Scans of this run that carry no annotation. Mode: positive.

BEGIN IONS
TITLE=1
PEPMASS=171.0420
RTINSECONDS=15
81.0252 2
94.0351 2
106.0369 6
123.0418 3
124.0497 9
134.0355 100
135.0389 15
152.0478 21
153.0512 3
171.0422 5
END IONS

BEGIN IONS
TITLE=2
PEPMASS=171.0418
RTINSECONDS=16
80.0177 2
94.0353 2
106.0370 6
123.0416 3
124.0500 9
134.0354 100
135.0387 15
152.0477 19
153.0512 2
171.0420 4
END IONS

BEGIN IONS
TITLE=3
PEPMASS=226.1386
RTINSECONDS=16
70.0316 14
84.0498 13
98.0311 6
99.0624 2
112.0485 8
125.0454 100
126.0491 6
127.0608 5
136.0878 4
138.1038 2
141.0786 4
153.0431 8
154.0513 52
155.0554 4
169.0759 5
181.1137 20
183.1290 3
209.1108 92
210.1137 6
211.1263 4
226.1383 7
END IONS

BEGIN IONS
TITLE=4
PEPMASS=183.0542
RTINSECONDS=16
70.0321 22
81.0129 7
83.0287 18
86.0654 9
91.0243 100
92.0274 13
93.0141 17
95.0198 41
107.0210 18
110.0440 89
111.0463 7
112.0007 9
118.0368 5
119.0230 56
120.0268 6
121.0095 9
123.0181 45
124.0217 8
125.0450 18
136.0512 62
137.0542 10
181.0770 12
END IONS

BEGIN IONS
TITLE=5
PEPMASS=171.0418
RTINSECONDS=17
79.0225 3
81.0254 2
94.0356 3
106.0368 7
123.0422 3
124.0499 9
134.0353 100
135.0390 14
152.0478 18
153.0515 3
171.0413 4
END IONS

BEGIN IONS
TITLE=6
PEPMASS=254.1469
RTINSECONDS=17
70.0315 4
98.0309 13
110.0437 2
122.0704 3
125.0452 23
154.0508 2
166.1128 4
167.0967 41
168.0993 3
194.1100 13
195.0941 100
196.0976 8
254.1465 10
END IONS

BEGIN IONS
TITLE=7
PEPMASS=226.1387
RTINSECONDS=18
70.0313 14
84.0495 14
98.0300 7
99.0632 2
112.0479 9
125.0451 100
126.0486 6
127.0613 4
136.0867 5
141.0781 5
153.0438 9
154.0511 45
155.0557 4
169.0751 6
181.0769 2
181.1138 15
183.1293 3
209.1108 80
210.1139 5
211.1241 3
226.1388 4
END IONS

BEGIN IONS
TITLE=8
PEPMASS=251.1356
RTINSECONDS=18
70.0314 3
98.0309 10
110.0438 28
122.0704 3
125.0453 22
154.0514 2
166.0396 3
166.1129 4
167.0965 43
178.1138 9
194.1096 13
195.0941 100
196.0965 3
223.1385 3
251.1357 6
END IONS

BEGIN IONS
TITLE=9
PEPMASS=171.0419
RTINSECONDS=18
79.0215 3
106.0367 7
107.0418 2
123.0423 3
124.0502 9
134.0352 100
135.0385 16
152.0476 17
153.0517 2
171.0415 6
END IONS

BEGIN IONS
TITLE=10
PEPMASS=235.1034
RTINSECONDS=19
70.0315 6
81.0130 3
82.0211 8
83.0292 7
93.0150 5
110.0438 100
111.0458 3
121.0128 4
128.0233 5
137.0466 3
138.0421 3
146.0368 30
149.0479 4
154.0512 6
162.0805 18
166.0391 6
190.0794 2
207.1061 7
217.0912 9
235.1031 58
END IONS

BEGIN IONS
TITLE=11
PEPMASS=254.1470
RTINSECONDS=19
70.0319 3
98.0309 14
110.0432 2
122.0700 4
125.0448 19
154.0511 2
166.1120 4
167.0966 43
168.1004 3
194.1098 13
195.0939 100
196.0973 8
254.1466 10
END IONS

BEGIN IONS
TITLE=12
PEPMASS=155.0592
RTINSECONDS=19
70.0317 42
82.0333 39
83.0329 7
83.9836 6
85.0080 14
92.9902 20
94.0358 7
98.0311 6
99.0634 8
110.0085 9
110.0414 10
111.9998 10
112.0603 15
112.9647 9
124.0359 9
127.0613 43
128.0643 8
130.0389 7
130.9749 7
136.0088 18
148.9884 12
155.0586 100
END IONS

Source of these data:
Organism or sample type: Staphylococcus sp.
Mass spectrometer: impact HD
This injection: setting: human skin isolate; extract: SPE HLB, 100% MeOH elution; material: culture extract of skin isolate; medium: TSB
Data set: Human Skin Microbiome Isolates
